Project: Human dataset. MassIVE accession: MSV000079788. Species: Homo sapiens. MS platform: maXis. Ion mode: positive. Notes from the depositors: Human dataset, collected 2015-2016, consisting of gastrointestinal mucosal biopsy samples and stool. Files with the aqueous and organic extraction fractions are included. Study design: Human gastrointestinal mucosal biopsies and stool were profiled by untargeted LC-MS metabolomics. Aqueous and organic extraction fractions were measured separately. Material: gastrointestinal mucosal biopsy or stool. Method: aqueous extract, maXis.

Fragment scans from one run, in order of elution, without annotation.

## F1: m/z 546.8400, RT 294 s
strong (>30%): 177.1115 133.0853
medium (5-30%): 221.1377 188.1027 178.1149 175.0936 166.0905 155.0982 146.0940 144.0757 134.0893 124.0805 117.0918 102.0681
weak (<5%): 523.2738 349.1850 287.1444 219.1185 195.1291 111.0748

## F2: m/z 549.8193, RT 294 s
strong (>30%): 177.1116 144.0758 133.0851
medium (5-30%): 393.2145 391.1950 375.2084 303.1384 287.1443 243.1217 221.1377 199.1263 188.1004 178.1139 166.0883 155.0986 146.0935 134.0895 124.0809 102.0675
weak (<5%): 435.2221 131.0696 110.0734

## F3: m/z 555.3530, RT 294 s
strong (>30%): 177.1113 144.0763 133.0859
medium (5-30%): 525.2817 419.2207 412.2195 240.1162 227.1699 221.1366 210.1164 201.1253 188.1006 170.0578 166.0889 157.1309 146.0935 132.0787 131.0699 129.1037 124.0805 122.0662 102.0670

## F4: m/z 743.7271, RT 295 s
strong (>30%): 660.3458 659.3440 602.3234 412.2185 186.1237 159.0808 131.0813 129.1016
medium (5-30%): 430.2272 372.2004 359.1914 355.1770 345.2208 341.1792 313.1496 258.1430 254.1506 214.1185 201.1230 185.0929 183.1116 173.0907

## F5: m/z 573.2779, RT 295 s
strong (>30%): 330.1265 283.1390 221.1367 215.1021 212.1041 203.1402 177.1122 166.0882 159.0745 144.0761 133.0854
medium (5-30%): 465.2466 396.2237 255.1462 188.1021 187.1061 175.0965 167.0840 132.1001 131.0802 129.1033 120.0791

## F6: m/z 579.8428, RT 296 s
strong (>30%): 177.1115 166.0891 144.0761 133.0855
medium (5-30%): 523.2737 479.2468 375.1980 309.1869 283.1724 265.1633 232.1280 221.1383 210.1147 188.1029 178.1158 175.0954 155.0980 134.0894 131.0718 129.1020 124.0800 102.0682

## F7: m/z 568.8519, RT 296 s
strong (>30%): 177.1116 144.0761 133.0856
medium (5-30%): 221.1381 199.1230 178.1159 175.0954 166.0890 155.0985 146.0924 134.0880 131.0706 124.0798 102.0674
weak (<5%): 375.1982 265.1636 120.0797 89.0596

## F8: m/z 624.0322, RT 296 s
strong (>30%): 622.0287
medium (5-30%): 540.0045
weak (<5%): 558.0149 477.9865

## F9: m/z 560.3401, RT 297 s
strong (>30%): 177.1113 133.0855 102.0673
medium (5-30%): 155.0983 146.0933 134.0902 131.0699 124.0805
weak (<5%): 178.1141

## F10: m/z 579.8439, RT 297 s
strong (>30%): 177.1114 166.0896 144.0761 133.0856
medium (5-30%): 331.1732 287.1444 265.1641 221.1379 210.1155 188.1024 178.1148 155.0986 146.0920 134.0889 124.0806 102.0664
weak (<5%): 557.2989 391.1906 284.1339 222.1380

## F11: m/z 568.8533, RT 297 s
strong (>30%): 177.1116 133.0856
medium (5-30%): 221.1377 188.1028 175.0965 166.0891 155.0986 146.0920 144.0765 134.0890 131.0691 124.0798 102.0672
weak (<5%): 435.2195 199.1225 178.1155

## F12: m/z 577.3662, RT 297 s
strong (>30%): 177.1112 166.0898 144.0762 133.0852
medium (5-30%): 557.2978 331.1718 287.1443 265.1648 221.1371 210.1146 188.1021 175.0961 155.0984 146.0949 134.0895 131.0697 124.0806 102.0675
weak (<5%): 569.3112 523.2677 347.1670 199.0902

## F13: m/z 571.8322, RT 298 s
strong (>30%): 177.1114 144.0762 133.0855
medium (5-30%): 569.3118 221.1375 188.1030 178.1132 175.0939 166.0885 155.0973 146.0921 134.0897 124.0798 102.0681
weak (<5%): 479.2461 435.2216 393.2058 375.1931 265.1671 199.1227

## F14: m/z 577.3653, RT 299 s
strong (>30%): 221.1352 177.1111 166.0901 144.0765 133.0855
medium (5-30%): 557.2935 322.1917 305.1564 226.1536 222.1413 221.0858 213.0865 201.1193 188.1014 187.1105 173.1288 155.0995 136.0619 129.1017 120.0798 110.0729 102.0684

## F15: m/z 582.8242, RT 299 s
strong (>30%): 177.1115 155.0979 133.0857 124.0803 102.0679
medium (5-30%): 582.8212 219.1207 168.1064 146.0933 134.0886 129.1014 117.0901 111.0722
weak (<5%): 221.1384 188.1027 178.1142 175.0972 159.1033 131.0688 120.0844 115.0735 113.0585

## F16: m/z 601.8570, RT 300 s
strong (>30%): 177.1115 166.0898 144.0765 133.0857
medium (5-30%): 265.1627 232.1284 221.1375 210.1163 188.1023 178.1160 175.0955 155.0986 146.0918 134.0885 131.0699 124.0799 102.0671
weak (<5%): 481.2608 435.2191 391.1896

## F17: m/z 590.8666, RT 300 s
strong (>30%): 177.1117 133.0858
medium (5-30%): 265.1641 221.1378 199.1243 188.1020 175.0956 166.0900 155.0985 146.0933 144.0765 134.0891 131.0695 124.0805 102.0674
weak (<5%): 178.1153

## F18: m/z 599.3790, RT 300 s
strong (>30%): 177.1117 166.0894 144.0763 133.0859
medium (5-30%): 375.1983 265.1636 232.1270 221.1373 210.1142 199.1246 188.1025 178.1149 175.0955 155.0984 146.0926 134.0890 131.0694 124.0802 102.0672
weak (<5%): 579.3083 199.0924 117.0912

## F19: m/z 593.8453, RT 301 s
strong (>30%): 177.1117 144.0762 133.0857
medium (5-30%): 265.1633 221.1384 188.1016 178.1156 166.0901 155.0987 146.0925 134.0892 131.0698 124.0796 102.0676
weak (<5%): 569.3105 523.2689 435.2165 391.1920 175.0960 117.0902

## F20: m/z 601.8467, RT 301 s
strong (>30%): 177.1084 144.0737 133.0835
medium (5-30%): 481.2500 331.1644 265.1602 221.1341 210.1127 188.0989 178.1119 175.0931 166.0863 155.0965 134.0872 131.0689 124.0774 102.0657
weak (<5%): 435.2121 419.2230 201.1196 199.1190 117.0870

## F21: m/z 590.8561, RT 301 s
strong (>30%): 177.1085 133.0832 102.0652
medium (5-30%): 569.3004 551.2904 393.1968 221.1322 199.1202 199.0898 188.0997 178.1112 166.0864 155.0968 146.0876 144.0742 134.0880 131.0670 129.0997 124.0772 120.0758 117.0885 110.0681

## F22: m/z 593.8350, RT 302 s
strong (>30%): 177.1074 166.0869 155.0977 144.0737 133.0825 129.1020
medium (5-30%): 309.1884 287.1415 229.1148 226.1513 221.1315 201.1179 199.1257 188.1030 187.1029 157.0906 134.0858 133.0585 124.0786 120.0806 110.0704 102.0633

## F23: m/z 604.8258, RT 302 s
strong (>30%): 177.1089 133.0833
medium (5-30%): 604.8237 221.1334 199.1190 175.0918 168.1023 155.0959 146.0907 134.0861 124.0780 102.0656
weak (<5%): 111.0698

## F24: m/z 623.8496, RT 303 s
strong (>30%): 622.0087
medium (5-30%): 539.9877 221.1308 177.1059 166.0838 144.0713 133.0818
weak (<5%): 557.9967 393.9563

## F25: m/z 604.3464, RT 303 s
strong (>30%): 177.1057 133.0816 102.0641
medium (5-30%): 178.1087 175.0896 168.0999 155.0931 146.0885 134.0840 131.0654 124.0762 111.0685

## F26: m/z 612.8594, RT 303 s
strong (>30%): 177.1056 133.0813
medium (5-30%): 221.1303 199.1170 188.0970 178.1094 175.0899 166.0838 155.0932 146.0882 144.0714 134.0842 131.0659 124.0760 102.0645
weak (<5%): 265.1554

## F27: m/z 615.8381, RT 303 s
strong (>30%): 177.1061 144.0717 133.0815
medium (5-30%): 613.3215 287.1354 265.1536 221.1309 210.1073 188.0960 178.1097 175.0905 166.0838 155.0931 146.0874 134.0852 131.0659 124.0754 102.0633
weak (<5%): 567.2803 435.2028 391.1797 375.1856

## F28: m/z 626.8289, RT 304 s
strong (>30%): 626.8296
medium (5-30%): 177.1058 166.0840 144.0717 133.0814
weak (<5%): 625.0075 624.3192 624.0129 623.8212 623.3169 623.0073 479.2276 419.2102 375.1862 331.1637 221.1302 210.1082 188.0959 178.1085 134.0854 131.0658 122.0580

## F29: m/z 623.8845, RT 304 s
strong (>30%): 622.0435
medium (5-30%): 540.0172 133.0887
weak (<5%): 477.9991 177.1152

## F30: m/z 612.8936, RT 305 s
strong (>30%): 177.1155 133.0883
medium (5-30%): 283.1788 221.1431 199.1292 188.1071 166.0927 155.1007 146.0956 144.0812 134.0922 131.0720 124.0822 117.0922 102.0695
weak (<5%): 266.1678 178.1216 175.1005 129.1071 120.0835 89.0626

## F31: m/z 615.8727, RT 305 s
strong (>30%): 177.1161 144.0799 133.0885
medium (5-30%): 243.1220 226.1596 221.1422 213.0925 199.1273 199.1017 188.1065 178.1210 175.0987 166.0931 157.1007 155.1022 146.0976 134.0908 131.0724 129.1024 124.0818 113.0616 102.0699

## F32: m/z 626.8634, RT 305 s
strong (>30%): 626.8624 624.0472 177.1156 155.1019 133.0885 102.0694
medium (5-30%): 625.0496 623.0435 542.0190 283.1789 221.1427 199.1276 190.1217 178.1179 175.1016 166.0933 146.0963 144.0797 134.0912 131.0730 124.0836 120.0824

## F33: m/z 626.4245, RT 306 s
strong (>30%): 177.1243 133.0951 102.0746
medium (5-30%): 624.0765 623.0761 155.1094 146.1038 131.0788 124.0889
weak (<5%): 221.1527 175.1086 134.0985

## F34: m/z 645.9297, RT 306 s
strong (>30%): 221.1532 177.1243 166.1013 144.0867 133.0950
medium (5-30%): 265.1820 210.1299 199.1370 188.1159 178.1279 175.1081 155.1092 146.1036 134.0983 124.0891 102.0746
weak (<5%): 375.2223 309.2116 232.1446 131.0793

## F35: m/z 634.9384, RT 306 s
strong (>30%): 177.1242 133.0954
medium (5-30%): 221.1536 188.1159 178.1262 175.1084 166.1011 155.1096 146.1036 144.0862 134.0984 131.0786 124.0889 102.0745
weak (<5%): 265.1825 199.1376

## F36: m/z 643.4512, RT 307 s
strong (>30%): 177.1245 166.1013 144.0868 133.0949
medium (5-30%): 265.1825 221.1533 210.1303 199.1389 188.1155 175.1082 155.1089 146.1027 134.0980 124.0891 102.0746
weak (<5%): 178.1279 131.0800

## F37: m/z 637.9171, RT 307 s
strong (>30%): 177.1242 144.0868 133.0954
medium (5-30%): 265.1818 221.1529 199.1372 188.1155 178.1274 175.1085 166.1016 155.1092 146.1037 134.0983 131.0797 124.0897 102.0745
weak (<5%): 117.0988 113.0677

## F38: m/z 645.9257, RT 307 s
strong (>30%): 177.1232 166.1002 144.0865 133.0944
medium (5-30%): 523.3033 331.1969 265.1810 232.1434 221.1520 210.1295 199.1361 188.1145 155.1086 146.1024 134.0984 131.0783 129.1107 124.0886 122.0713 110.0776 102.0744
weak (<5%): 175.1070

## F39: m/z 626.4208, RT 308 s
strong (>30%): 624.0724 623.0718 177.1239 133.0945 102.0745
medium (5-30%): 541.0406 477.0264 221.1529 199.1403 175.1068 159.1105 155.1089 146.1028 134.0978 129.1101 124.0891 120.0860 117.0973 115.0834
weak (<5%): 559.0546 178.1288

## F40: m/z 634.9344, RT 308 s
strong (>30%): 177.1234 133.0948
medium (5-30%): 326.2501 287.1586 265.1793 221.1532 219.1380 188.1151 187.1194 166.1021 155.1081 146.1030 144.0856 134.0992 129.1101 124.0893 120.0886 111.0795 110.0797 102.0741
weak (<5%): 177.1513 131.0790

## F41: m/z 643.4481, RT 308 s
strong (>30%): 221.1522 177.1236 166.0983 144.0855 133.0944
medium (5-30%): 287.1615 265.1776 243.1640 229.1666 223.1723 210.1339 199.1134 188.1157 187.1202 178.1287 175.1037 159.1071 155.1080 129.1104 124.0887 120.0876 102.0725

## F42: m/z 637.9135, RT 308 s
strong (>30%): 177.1225 144.0853 133.0940
medium (5-30%): 595.3673 568.3264 530.3173 222.1539 221.1528 213.1007 211.1564 201.1338 188.1146 186.1326 178.1262 175.1041 166.0988 159.1067 155.1138 152.0751 129.1101 110.0785 102.0751

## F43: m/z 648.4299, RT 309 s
strong (>30%): 177.1221 133.0933 102.0734
medium (5-30%): 221.1500 199.1358 175.1062 155.1076 146.1017 134.0972 131.0785 124.0872
weak (<5%): 117.0972

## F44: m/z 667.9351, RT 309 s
strong (>30%): 177.1216 166.0988 144.0847 133.0934
medium (5-30%): 287.1628 265.1781 232.1410 221.1503 210.1280 188.1131 178.1242 155.1066 134.0972 124.0878 102.0740
weak (<5%): 657.4050 655.3862 309.2071 199.1355 175.1058 146.1020 131.0767

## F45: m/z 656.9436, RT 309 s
strong (>30%): 177.1219 133.0933
medium (5-30%): 221.1500 199.1355 178.1255 166.0988 155.1074 146.1019 144.0845 131.0770 124.0877 102.0732
weak (<5%): 265.1782 188.1138 175.1055

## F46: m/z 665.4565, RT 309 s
strong (>30%): 177.1218 144.0845 133.0935
medium (5-30%): 265.1776 221.1497 210.1273 188.1137 166.0989 155.1071 146.1014 124.0874 102.0737
weak (<5%): 309.2098 232.1419 199.1349 175.1051 134.0974 117.0970

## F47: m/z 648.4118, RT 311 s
strong (>30%): 177.1170 133.0899 124.0840 102.0702
medium (5-30%): 284.1330 237.1299 227.1091 226.1600 226.1274 221.1460 199.1316 183.1521 175.0999 168.1084 155.1033 155.0828 146.0989 136.0795 131.0733 129.1064 111.0783 110.0734

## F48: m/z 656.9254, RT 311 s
strong (>30%): 177.1172 133.0892
medium (5-30%): 624.4125 467.2007 453.2234 416.3047 221.1436 212.1094 199.1287 175.1042 171.1163 166.0915 159.0786 157.1381 155.1026 144.0796 143.1246 134.0917 129.1047 124.0846 110.0738 102.0703

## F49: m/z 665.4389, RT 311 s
strong (>30%): 177.1161 144.0793 133.0899
medium (5-30%): 622.0460 477.2373 309.2000 265.1696 240.1156 229.1235 221.1444 210.1196 199.1365 188.1080 178.1227 175.1001 166.0953 155.1026 146.0975 129.1073 124.0843 110.0744 102.0698

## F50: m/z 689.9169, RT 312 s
strong (>30%): 221.1396 177.1134 166.0913 144.0780 133.0873
medium (5-30%): 657.3696 375.2009 265.1662 232.1309 210.1181 188.1038 178.1178 175.0971 155.1000 134.0899 131.0716 124.0808 102.0684
weak (<5%): 331.1757 309.1954 254.1436 199.1258

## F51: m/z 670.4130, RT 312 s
strong (>30%): 177.1131 133.0871 102.0680
medium (5-30%): 199.1281 175.0976 155.1000 146.0945 134.0900 124.0821 117.0914
weak (<5%): 221.1404 131.0721 111.0730

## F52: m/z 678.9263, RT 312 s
strong (>30%): 177.1135 133.0872
medium (5-30%): 221.1400 199.1252 188.1036 175.0979 166.0912 155.1003 146.0947 144.0778 134.0906 124.0814 102.0685
weak (<5%): 265.1674 210.1179 131.0713

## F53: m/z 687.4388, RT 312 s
strong (>30%): 177.1135 166.0913 144.0778 133.0870
medium (5-30%): 265.1666 232.1322 221.1397 210.1183 199.1269 188.1040 178.1161 175.0969 155.0994 146.0951 134.0904 131.0712 124.0818 102.0686
weak (<5%): 569.3191 419.2298 331.1749 117.0918

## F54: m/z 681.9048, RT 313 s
strong (>30%): 177.1135 144.0782 133.0870
medium (5-30%): 309.1946 265.1672 221.1396 210.1163 199.1238 188.1037 178.1160 175.0965 166.0912 155.1002 146.0946 134.0891 131.0706 124.0812 102.0684
weak (<5%): 222.1421 168.1077 129.1020 117.0928

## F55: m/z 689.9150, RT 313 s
strong (>30%): 177.1130 133.0869
medium (5-30%): 265.1657 221.1397 210.1193 199.1259 188.1031 178.1162 175.0961 168.1079 166.0906 159.1031 155.1004 146.0941 144.0782 134.0906 124.0817 117.0910 102.0679
weak (<5%): 131.0704

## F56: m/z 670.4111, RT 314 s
strong (>30%): 177.1134 155.0994 133.0865 102.0678
medium (5-30%): 622.0273 369.1742 240.1364 227.1039 221.1387 201.1256 197.1321 168.1049 167.0806 159.1001 146.0956 144.0749 131.0701 130.1032 129.1042 124.0816 120.0806 117.0921

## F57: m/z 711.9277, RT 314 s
strong (>30%): 177.1133 166.0912 144.0775 133.0870
medium (5-30%): 265.1654 232.1300 221.1394 210.1179 199.0953 188.1037 178.1164 175.0976 155.0994 146.0938 134.0901 131.0711 124.0810 102.0683
weak (<5%): 525.2902 287.1489 254.1444 222.1427

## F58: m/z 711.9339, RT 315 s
strong (>30%): 177.1142 166.0920 144.0790 133.0880
medium (5-30%): 701.4014 265.1674 232.1316 221.1411 210.1181 199.1276 188.1058 178.1175 175.0980 155.1011 134.0905 124.0820
weak (<5%): 569.3235 146.0957 122.0651

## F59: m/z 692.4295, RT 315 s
strong (>30%): 177.1142 133.0877 124.0820 102.0692
medium (5-30%): 221.1414 199.1272 175.0980 168.1089 155.1004 146.0951 134.0920 131.0717 117.0924
weak (<5%): 265.1684 178.1171 136.0795 129.1031 111.0751 89.0618

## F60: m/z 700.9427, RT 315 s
strong (>30%): 177.1142 144.0789 133.0876
medium (5-30%): 221.1422 199.1279 188.1060 175.0980 166.0918 155.1005 146.0953 124.0823 102.0682
weak (<5%): 178.1176 134.0902 131.0717 129.1046 117.0927

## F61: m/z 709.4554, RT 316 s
strong (>30%): 221.1405 177.1143 166.0921 144.0790 133.0877
medium (5-30%): 375.2066 287.1508 276.1578 232.1305 210.1180 199.1275 188.1059 178.1165 175.0990 155.1023 146.0957 136.0774 134.0922 131.0711 129.1040 124.0828 102.0678

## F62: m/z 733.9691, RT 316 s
strong (>30%): 188.1107 177.1197 166.0972 144.0832 133.0921
medium (5-30%): 309.2048 265.1758 254.1533 232.1385 221.1473 210.1251 178.1228 175.1040 155.1058 134.0965 124.0854
weak (<5%): 701.4203 657.3919 287.1587 199.1329 146.0994 131.0769

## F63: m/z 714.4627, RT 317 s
strong (>30%): 177.1198 133.0918
medium (5-30%): 373.2063 300.1316 260.1169 221.1472 215.1494 201.1326 199.1326 187.1524 186.1310 168.1142 155.1058 149.0800 146.0993 136.0816 131.0755 129.1078 124.0860 104.0575 102.0718
weak (<5%): 203.0748
